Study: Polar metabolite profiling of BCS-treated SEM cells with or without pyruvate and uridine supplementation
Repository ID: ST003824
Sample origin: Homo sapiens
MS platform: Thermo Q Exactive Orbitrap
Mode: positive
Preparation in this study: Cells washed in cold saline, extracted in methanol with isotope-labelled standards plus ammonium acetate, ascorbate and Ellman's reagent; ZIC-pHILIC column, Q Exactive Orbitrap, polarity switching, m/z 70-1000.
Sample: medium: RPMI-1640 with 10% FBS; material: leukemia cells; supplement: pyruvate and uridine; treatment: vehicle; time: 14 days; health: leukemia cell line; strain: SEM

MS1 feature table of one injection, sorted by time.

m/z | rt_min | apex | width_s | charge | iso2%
364.097 | 11.76 | 5.4e4 | 9 | - | -
740.004 | 11.76 | 4.1e4 | 14 | - | -
238.037 | 11.78 | 9.3e4 | 11 | - | -
255.008 | 11.78 | 9.2e4 | 15 | - | -
347.070 | 11.78 | 8.1e4 | 12 | - | -
193.008 | 11.78 | 6.6e4 | 14 | - | -
233.026 | 11.78 | 4.3e4 | 12 | - | -
617.942 | 11.81 | 1.3e5 | 51 | - | -
617.817 | 11.81 | 1.0e5 | 28 | 2 | -
618.192 | 11.81 | 8.3e4 | 21 | - | -
618.443 | 11.81 | 4.5e4 | 20 | - | -
235.153 | 11.81 | 4.4e4 | 450 | - | -
465.031 | 11.81 | 4.4e4 | 9 | - | -
123.040 | 11.83 | 2.7e5 | 398 | 1 | 16
706.075 | 11.83 | 1.1e5 | 64 | - | -
366.064 | 11.83 | 7.5e4 | 15 | - | -
617.691 | 11.83 | 4.7e4 | 49 | - | -
988.305 | 11.83 | 4.3e4 | 25 | - | -
195.025 | 11.86 | 1.5e5 | 12 | - | -
82.013 | 11.86 | 4.8e4 | 71 | - | -
164.066 | 11.88 | 1.8e5 | 456 | - | -
236.051 | 11.88 | 6.0e4 | 11 | - | -
164.103 | 11.91 | 1.2e5 | 18 | - | -
613.152 | 11.94 | 1.8e5 | 15 | 1 | -
248.076 | 11.94 | 1.1e5 | 11 | - | -
590.087 | 11.94 | 7.2e4 | 11 | - | -
616.156 | 11.94 | 7.1e4 | 14 | - | -
134.966 | 11.94 | 5.0e4 | 15 | - | -
205.154 | 11.94 | 4.2e4 | 14 | - | -
259.092 | 11.94 | 4.1e4 | 11 | - | -
433.037 | 11.96 | 1.9e5 | 14 | 1 | -
277.102 | 11.96 | 1.4e5 | 14 | - | -
454.095 | 11.96 | 1.0e5 | 11 | - | -
455.019 | 11.96 | 6.6e4 | 12 | - | -
830.669 | 11.96 | 5.0e4 | 26 | - | -
410.071 | 11.99 | 3.2e5 | 17 | 1 | -
322.075 | 11.99 | 2.5e5 | 12 | 1 | -
427.085 | 11.99 | 1.9e5 | 14 | - | -
619.160 | 11.99 | 1.7e5 | 11 | - | -
409.075 | 11.99 | 9.1e4 | 15 | - | -
